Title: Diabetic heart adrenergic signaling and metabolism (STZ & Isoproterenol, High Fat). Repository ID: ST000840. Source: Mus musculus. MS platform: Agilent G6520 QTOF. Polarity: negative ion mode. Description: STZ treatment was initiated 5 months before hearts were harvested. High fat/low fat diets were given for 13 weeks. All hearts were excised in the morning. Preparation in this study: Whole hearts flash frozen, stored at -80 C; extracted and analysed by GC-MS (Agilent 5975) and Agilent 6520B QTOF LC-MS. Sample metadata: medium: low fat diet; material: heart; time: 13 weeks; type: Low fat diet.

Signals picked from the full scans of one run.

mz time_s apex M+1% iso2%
678.459 12 8.1e2 - -
794.537 15 1.1e3 - -
684.567 16 9.6e2 - -
198.943 18 8.6e2 - -
592.340 20 8.4e2 - -
233.033 22 8.5e2 - -
248.962 23 1.1e3 - -
762.482 25 9.8e2 - -
874.495 25 9.4e2 - -
700.509 27 8.2e2 - -
256.225 35 1.2e3 - -
248.959 35 1.1e3 - -
846.565 35 9.5e2 - -
678.457 36 8.6e2 - -
874.500 38 9.4e2 - -
465.108 40 1.1e3 - -
285.087 43 1.1e3 - -
331.252 46 1.2e3 33 -
233.031 47 8.5e2 - -
672.533 47 8.3e2 - -
846.570 48 8.7e2 - -
704.467 53 8.5e2 - -
794.539 54 1.1e3 - -
325.018 56 9.9e2 - -
678.468 56 8.1e2 - -
247.035 57 1.2e3 - -
872.558 58 9.5e2 - -
271.086 61 1.1e3 - -
289.044 63 9.6e2 - -
248.961 65 1.2e3 - -
724.501 65 1.1e3 - -
749.505 67 9.8e2 45 -
711.915 68 9.0e2 - -
465.114 70 1.2e3 - -
592.540 70 9.4e2 - -
592.338 71 8.6e2 62 -
391.271 72 1.1e3 - -
637.189 72 9.2e2 - -
331.253 73 1.2e3 - -
672.531 73 9.5e2 - -
271.088 73 8.2e2 - -
774.518 74 8.4e2 - -
280.224 75 1.3e3 - -
407.136 75 8.7e2 - -
305.234 76 8.5e2 - -
794.538 77 1.3e3 - -
700.506 79 9.0e2 - -
208.060 79 8.2e2 - -
864.440 82 8.9e2 - -
698.500 85 1.1e3 - -
846.586 85 8.4e2 - -
683.552 86 9.6e2 - -
146.019 87 1.3e3 - -
671.561 87 8.3e2 - -
725.509 89 1.7e3 51 -
683.562 89 9.5e2 - -
305.232 90 1.1e3 - -
310.210 90 8.3e2 - -
701.471 91 2.6e3 - -
703.468 91 1.3e3 53 -
592.540 91 1.1e3 44 -
644.569 91 9.8e2 - -
636.188 92 9.8e2 - -
211.068 93 1.7e3 - -
679.477 93 1.2e3 - -
699.497 93 1.2e3 72 -
724.505 93 8.3e2 - -
652.527 93 8.1e2 - -
309.209 94 3.0e3 - -
618.558 94 2.8e3 - -
650.547 94 1.5e3 - -
766.510 94 1.5e3 - -
702.474 94 1.4e3 - -
817.597 94 1.1e3 - -
465.125 94 8.7e2 - -
819.592 94 8.3e2 - -
774.514 95 9.5e2 - -
820.581 95 8.6e2 - -
684.573 96 1.3e3 - -
445.173 96 1.3e3 - -
874.495 97 1.5e3 48 -
630.512 97 1.4e3 - -
813.499 97 9.9e2 - -
683.555 97 8.5e2 - -
122.960 98 3.7e3 - -
502.245 98 9.2e2 - -
445.180 99 1.5e3 - -
246.885 99 8.2e2 - -
345.075 100 3.6e3 - -
274.038 100 2.9e3 - -
339.019 100 1.8e3 - -
138.932 100 9.7e2 - -
329.078 100 8.7e2 - -
501.238 100 8.4e2 - -
325.009 101 2.8e3 - -
188.929 101 2.2e3 - -
347.075 101 1.7e3 - -
937.972 101 1.7e3 - -
388.116 101 1.4e3 - -
276.037 101 1.3e3 - -
233.030 101 9.8e2 - -
316.048 101 8.7e2 - -
247.029 102 4.0e3 20 45
232.912 102 3.5e3 - -
275.091 102 1.3e3 - -
487.259 102 1.2e3 - -
286.896 102 1.1e3 - -
160.832 102 1.0e3 - -
402.124 102 9.0e2 - -
116.959 103 1.6e3 - -
327.007 103 1.3e3 - -
164.968 103 9.8e2 - -
390.111 103 9.2e2 - -
141.008 104 3.0e3 - -
208.923 104 1.2e3 - -
197.797 105 1.9e3 - -
433.272 105 1.3e3 - -
477.178 105 1.2e3 - -
443.161 105 1.1e3 - -
162.829 105 9.0e2 - -
195.800 106 1.7e3 - -
459.161 106 1.2e3 - -
136.926 106 8.1e2 - -
355.094 107 4.5e3 17 -
461.175 107 2.0e3 - -
872.523 107 1.3e3 - -
441.133 107 1.1e3 - -
427.168 107 9.7e2 - -
672.525 107 8.7e2 - -
549.287 108 4.2e3 - -
463.181 108 1.3e3 - -
168.056 108 1.3e3 - -
623.299 108 1.1e3 61 -
525.258 108 8.9e2 - -
545.255 108 8.1e2 - -
523.268 109 2.5e3 - -
417.055 109 1.3e3 - -
519.238 110 1.8e3 - -
471.221 110 1.1e3 - -
563.257 110 1.0e3 - -
431.201 111 3.0e3 - -
467.187 111 2.0e3 - -
458.215 111 1.6e3 - -
591.290 111 1.2e3 - -
479.189 111 1.1e3 - -
479.280 111 1.1e3 - -
592.319 111 8.1e2 - -
566.302 112 4.0e3 - -
521.259 112 3.7e3 - -
599.297 112 3.6e3 54 -
507.228 112 2.5e3 - -
469.216 112 1.4e3 - -
522.269 112 1.2e3 - -
573.288 112 1.0e3 - -
180.011 112 9.3e2 - -
538.284 112 8.6e2 - -
481.282 113 3.3e3 - -
593.318 113 2.1e3 - -
517.212 113 2.1e3 - -
537.255 113 1.7e3 - -
603.937 113 1.5e3 - -
540.302 113 1.5e3 - -
675.454 113 1.4e3 - -
460.237 113 1.4e3 - -
596.280 113 1.4e3 - -
455.198 113 1.3e3 - -
514.210 113 1.1e3 - -
621.300 113 1.0e3 - -
502.270 113 8.3e2 - -
629.506 114 4.4e3 46 -
494.302 114 3.3e3 - -
547.273 114 2.7e3 42 -
493.203 114 2.4e3 - -
462.265 114 2.3e3 - -
574.292 114 2.1e3 - -
508.236 114 1.8e3 - -
314.088 114 1.7e3 - -
468.229 114 1.7e3 - -
553.183 114 1.1e3 - -
693.947 114 1.1e3 - -
976.533 114 1.0e3 - -
504.288 115 3.3e3 - -
506.302 115 3.2e3 - -
483.231 115 3.0e3 40 -
581.936 115 2.9e3 - -
702.477 115 1.6e3 - -
508.313 115 1.6e3 - -
507.297 115 1.5e3 - -
601.299 115 1.4e3 - -
491.212 115 1.4e3 - -
563.297 115 1.3e3 - -
568.310 115 1.3e3 - -
357.916 115 1.1e3 - -
455.296 115 1.0e3 - -
535.225 115 1.0e3 - -
243.179 115 9.6e2 - -
496.243 115 9.4e2 - -
724.499 115 8.7e2 - -
528.281 116 3.9e3 46 -
513.209 116 3.4e3 - -
152.986 116 2.7e3 - -
495.221 116 2.1e3 - -
285.090 116 1.8e3 - -
319.121 116 1.8e3 - -
464.276 116 1.6e3 - -
509.231 116 1.5e3 - -
685.569 116 1.1e3 - -
612.287 116 1.0e3 - -
357.186 116 9.7e2 - -
215.151 116 8.9e2 - -
584.333 117 3.6e3 - -
157.113 117 3.4e3 - -
585.325 117 3.2e3 38 -
463.275 117 2.8e3 - -
564.514 117 2.6e3 51 -
298.258 117 2.3e3 - -
559.307 117 1.9e3 - -
540.311 117 1.4e3 - -
892.570 117 1.3e3 - -
495.302 117 1.3e3 - -
614.271 117 1.2e3 - -
425.192 117 1.2e3 - -
588.253 117 1.1e3 - -
421.267 117 1.0e3 - -
868.541 117 9.6e2 - -
612.276 117 9.0e2 - -
417.287 118 3.4e3 - -
242.165 118 3.0e3 - -
463.282 118 2.9e3 - -
322.260 118 2.5e3 - -
550.290 118 2.4e3 - -
485.282 118 2.2e3 - -
542.323 118 2.1e3 - -
683.558 118 1.6e3 - -
560.308 118 1.5e3 - -
660.238 118 1.4e3 - -
511.297 118 1.4e3 - -
217.107 118 1.3e3 - -
509.323 118 9.6e2 - -
658.545 118 9.3e2 - -
192.058 118 8.7e2 - -
239.225 119 3.3e3 26 -
307.248 119 3.1e3 - -
542.329 119 2.3e3 - -
122.037 119 2.1e3 - -
419.265 119 2.1e3 - -
326.291 119 2.0e3 - -
567.295 119 1.8e3 - -
333.262 119 1.6e3 - -
565.288 119 1.3e3 - -
265.239 119 1.2e3 - -
590.276 119 1.2e3 - -
538.321 119 9.9e2 - -
469.208 119 9.6e2 - -
894.567 119 8.6e2 - -
384.237 119 8.6e2 - -
366.231 119 8.5e2 - -
311.222 120 3.9e3 26 -
592.538 120 3.9e3 30 -
417.279 120 3.7e3 - -
446.176 120 2.9e3 - -
287.147 120 2.7e3 - -
462.271 120 2.3e3 - -
265.099 120 1.9e3 - -
662.267 120 1.3e3 - -
793.282 120 1.2e3 - -
357.091 120 1.1e3 - -
465.292 120 1.1e3 - -
621.571 120 9.5e2 - -
144.037 121 3.4e3 - -
644.570 121 3.2e3 - -
324.275 121 2.3e3 - -
295.238 121 1.7e3 - -
314.084 121 1.7e3 - -
269.214 121 1.7e3 - -
403.278 121 1.3e3 - -
514.300 121 9.8e2 - -
387.257 121 9.0e2 - -
564.307 121 8.6e2 - -
315.273 121 8.2e2 - -
136.035 121 8.2e2 - -
310.265 122 3.2e3 - -
414.275 122 3.0e3 - -
277.200 122 2.1e3 - -
168.057 122 2.1e3 - -
341.193 122 1.5e3 - -
675.481 122 1.4e3 - -
308.268 122 1.2e3 - -
394.245 122 1.1e3 - -
868.554 122 1.0e3 - -
341.287 122 8.1e2 - -
599.211 123 3.4e3 - -
672.527 123 1.8e3 - -
298.036 123 1.3e3 - -
673.508 123 1.2e3 - -
705.967 123 1.1e3 - -
296.245 123 1.0e3 - -
445.332 123 9.8e2 - -
85.024 123 8.4e2 - -
241.069 124 1.9e3 - -
601.213 124 1.0e3 - -
115.034 124 8.4e2 - -
311.278 125 4.1e3 35 -
473.203 125 3.5e3 35 -
634.589 125 3.0e3 62 -
123.004 125 2.2e3 - -
345.267 125 1.9e3 - -
263.103 125 1.8e3 - -
660.234 125 1.5e3 - -
285.086 126 3.2e3 - -
646.588 126 3.1e3 54 -
211.069 126 2.7e3 - -
473.362 126 2.5e3 - -
443.314 126 2.5e3 - -
648.602 126 2.4e3 52 -
694.608 126 2.0e3 - -
213.115 126 1.9e3 - -
699.494 126 1.7e3 - -
645.574 126 1.5e3 - -
343.306 126 1.5e3 - -
112.044 126 1.4e3 - -
371.051 127 3.8e3 35 -
817.607 127 2.5e3 - -
533.361 127 2.3e3 - -
708.612 127 2.2e3 - -
149.000 127 2.2e3 - -
359.102 127 2.1e3 - -
643.548 127 1.9e3 - -
91.016 127 1.1e3 - -
446.343 127 8.4e2 - -
108.989 128 2.7e3 - -
778.543 128 2.1e3 - -
593.325 128 1.8e3 - -
222.086 128 1.4e3 - -
592.336 128 1.2e3 - -
247.029 128 8.8e2 - -
258.061 129 4.2e3 - -
600.491 129 4.1e3 - -
821.597 129 3.9e3 - -
819.592 129 3.2e3 - -
748.503 129 2.8e3 68 -
847.592 129 2.8e3 - -
845.589 129 2.7e3 - -
898.570 129 2.1e3 - -
439.237 129 1.9e3 - -
816.527 129 1.8e3 - -
768.514 129 1.7e3 - -
871.548 129 1.6e3 - -
1009.709 129 1.5e3 81 -
509.338 129 1.4e3 - -
260.059 129 1.4e3 - -
423.125 129 1.3e3 - -
743.574 129 1.3e3 - -
937.970 129 1.0e3 - -
808.549 129 9.2e2 - -
599.500 129 8.3e2 - -
1007.694 129 8.2e2 - -
365.230 130 4.1e3 24 -
419.275 130 4.0e3 33 -
421.285 130 3.8e3 30 -
421.125 130 3.7e3 - -
821.591 130 3.6e3 - -
447.306 130 2.9e3 - -
302.053 130 1.6e3 - -
858.572 130 1.3e3 - -
746.498 130 1.1e3 - -
449.159 130 1.1e3 - -
827.547 130 9.8e2 - -
724.513 130 9.2e2 - -
761.532 130 8.1e2 - -
243.050 131 3.2e3 - -
587.298 131 3.1e3 52 61
587.378 131 1.6e3 - -
613.397 131 1.2e3 - -
515.315 131 1.2e3 - -
449.154 131 1.1e3 - -
745.525 131 1.1e3 - -
752.532 131 1.1e3 - -
736.521 131 8.1e2 - -
753.520 132 2.7e3 66 -
689.479 132 2.4e3 - -
513.312 132 2.4e3 - -
832.610 132 2.2e3 56 -
1167.217 132 9.1e2 - -
201.030 132 8.3e2 - -
729.497 133 4.4e3 50 -
818.593 133 2.4e3 - -
691.487 133 1.3e3 - -
646.575 133 1.3e3 - -
700.547 133 9.8e2 - -
1090.206 133 8.2e2 107 -
693.941 133 8.1e2 - -
1121.662 134 3.1e3 73 67
199.027 134 2.3e3 - -
1165.220 134 1.4e3 - -
779.534 134 1.2e3 - -
435.305 134 1.1e3 - -
1017.189 134 9.1e2 - -
719.515 134 9.0e2 - -
716.545 134 8.9e2 - -
